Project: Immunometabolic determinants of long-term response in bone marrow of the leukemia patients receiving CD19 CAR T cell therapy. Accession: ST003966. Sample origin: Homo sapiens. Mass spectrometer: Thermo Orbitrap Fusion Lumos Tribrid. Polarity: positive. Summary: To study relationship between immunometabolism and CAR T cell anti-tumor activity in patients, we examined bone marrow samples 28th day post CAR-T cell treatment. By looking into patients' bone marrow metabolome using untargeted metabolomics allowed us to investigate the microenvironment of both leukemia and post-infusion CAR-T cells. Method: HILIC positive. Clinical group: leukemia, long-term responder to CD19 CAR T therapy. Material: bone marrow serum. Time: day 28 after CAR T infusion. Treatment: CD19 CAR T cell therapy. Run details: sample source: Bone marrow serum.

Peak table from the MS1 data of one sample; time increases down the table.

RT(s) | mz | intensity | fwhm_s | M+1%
337 | 295.175 | 1.9e5 | 7 | -
337 | 452.277 | 1.2e6 | 2 | -
337 | 460.218 | 6.6e5 | 3 | -
337 | 105.066 | 6.3e5 | 8 | -
337 | 126.136 | 4.9e5 | 26 | -
337 | 444.280 | 3.0e5 | 8 | 24
338 | 87.055 | 3.5e5 | 14 | -
338 | 440.314 | 3.1e5 | 3 | -
338 | 538.350 | 2.0e5 | 5 | -
339 | 218.048 | 9.3e5 | 5 | 9
339 | 126.066 | 3.6e5 | 9 | -
339 | 241.204 | 2.9e5 | 2 | -
339 | 488.306 | 2.2e5 | 7 | -
339 | 218.093 | 2.0e5 | 15 | -
339 | 460.203 | 1.8e5 | 16 | -
340 | 360.274 | 1.0e6 | 3 | -
340 | 400.269 | 8.3e5 | 2 | -
340 | 441.240 | 8.1e5 | 2 | 30
340 | 361.275 | 6.4e5 | 2 | -
340 | 481.232 | 5.5e5 | 2 | -
340 | 287.237 | 5.3e5 | 2 | -
340 | 332.243 | 4.8e5 | 4 | 25
340 | 267.207 | 2.6e5 | 14 | -
340 | 229.086 | 5.4e5 | 2 | -
340 | 445.177 | 2.5e5 | 15 | -
340 | 120.065 | 2.4e5 | 12 | -
340 | 182.165 | 2.4e5 | 8 | -
340 | 478.197 | 2.2e5 | 7 | 36
340 | 172.087 | 2.1e5 | 4 | -
340 | 179.035 | 2.0e5 | 12 | -
340 | 484.254 | 2.0e5 | 15 | -
340 | 158.012 | 1.9e5 | 23 | -
340 | 100.112 | 1.8e5 | 21 | -
341 | 583.255 | 1.1e6 | 3 | 37
341 | 130.061 | 7.6e5 | 3 | -
341 | 121.065 | 5.1e5 | 7 | 16
341 | 534.317 | 4.0e5 | 4 | 19
341 | 337.274 | 4.4e5 | 3 | -
341 | 516.226 | 4.1e5 | 2 | -
341 | 417.240 | 3.6e5 | 3 | -
341 | 178.287 | 3.0e5 | 3 | -
341 | 435.251 | 2.8e5 | 3 | -
341 | 308.185 | 2.2e5 | 4 | -
341 | 379.259 | 2.2e5 | 3 | -
342 | 560.288 | 1.4e6 | 2 | 31
342 | 416.337 | 1.4e6 | 2 | 24
342 | 496.294 | 9.7e5 | 2 | 29
342 | 402.285 | 7.8e5 | 5 | 24
342 | 170.129 | 6.7e5 | 15 | -
342 | 249.149 | 6.4e5 | 3 | -
342 | 465.173 | 6.2e5 | 3 | -
342 | 221.092 | 5.2e5 | 24 | 15
342 | 486.379 | 4.2e5 | 3 | 25
342 | 521.272 | 2.7e5 | 3 | -
342 | 197.128 | 2.5e5 | 15 | -
342 | 393.240 | 2.3e5 | 2 | -
342 | 119.126 | 2.1e5 | 18 | -
343 | 138.055 | 1.4e6 | 8 | -
343 | 125.107 | 9.5e5 | 5 | -
343 | 165.113 | 2.8e5 | 15 | -
343 | 269.226 | 2.7e5 | 6 | -
343 | 236.176 | 2.6e5 | 5 | -
343 | 146.980 | 2.0e5 | 17 | -
343 | 140.002 | 1.0e6 | 14 | -
343 | 458.348 | 8.4e5 | 6 | 28
343 | 118.086 | 4.4e5 | 17 | -
343 | 322.180 | 4.0e5 | 4 | 30
343 | 372.238 | 2.5e5 | 2 | -
343 | 274.201 | 2.3e5 | 3 | -
343 | 92.037 | 1.9e5 | 14 | -
344 | 130.061 | 1.2e6 | 4 | 4
344 | 248.075 | 1.0e6 | 5 | 8
344 | 284.147 | 7.3e5 | 5 | 12
344 | 332.208 | 4.2e5 | 3 | -
344 | 105.110 | 4.3e5 | 3 | -
345 | 240.102 | 3.7e5 | 9 | -
345 | 516.316 | 3.5e5 | 3 | -
345 | 158.154 | 1.5e6 | 5 | 9
345 | 450.321 | 1.1e6 | 2 | -
345 | 432.311 | 1.1e6 | 2 | 37
345 | 472.303 | 3.9e5 | 2 | -
345 | 467.348 | 3.8e5 | 2 | -
346 | 151.087 | 1.3e6 | 3 | -
346 | 330.227 | 4.8e5 | 3 | -
346 | 302.196 | 3.8e5 | 3 | -
346 | 472.363 | 2.5e5 | 2 | -
347 | 526.264 | 8.2e5 | 2 | -
347 | 271.165 | 8.0e5 | 3 | -
347 | 293.147 | 3.5e5 | 2 | -
347 | 484.303 | 2.2e5 | 2 | -
347 | 139.988 | 1.9e5 | 17 | -
347 | 74.098 | 1.8e5 | 4 | -
347 | 332.243 | 1.4e6 | 3 | 19
347 | 178.290 | 5.1e5 | 2 | -
348 | 299.139 | 5.7e5 | 3 | -
348 | 72.081 | 6.3e5 | 3 | -
348 | 207.207 | 5.3e5 | 3 | -
348 | 585.271 | 3.4e5 | 3 | 42
348 | 284.186 | 2.6e5 | 6 | -
348 | 102.975 | 2.6e5 | 3 | -
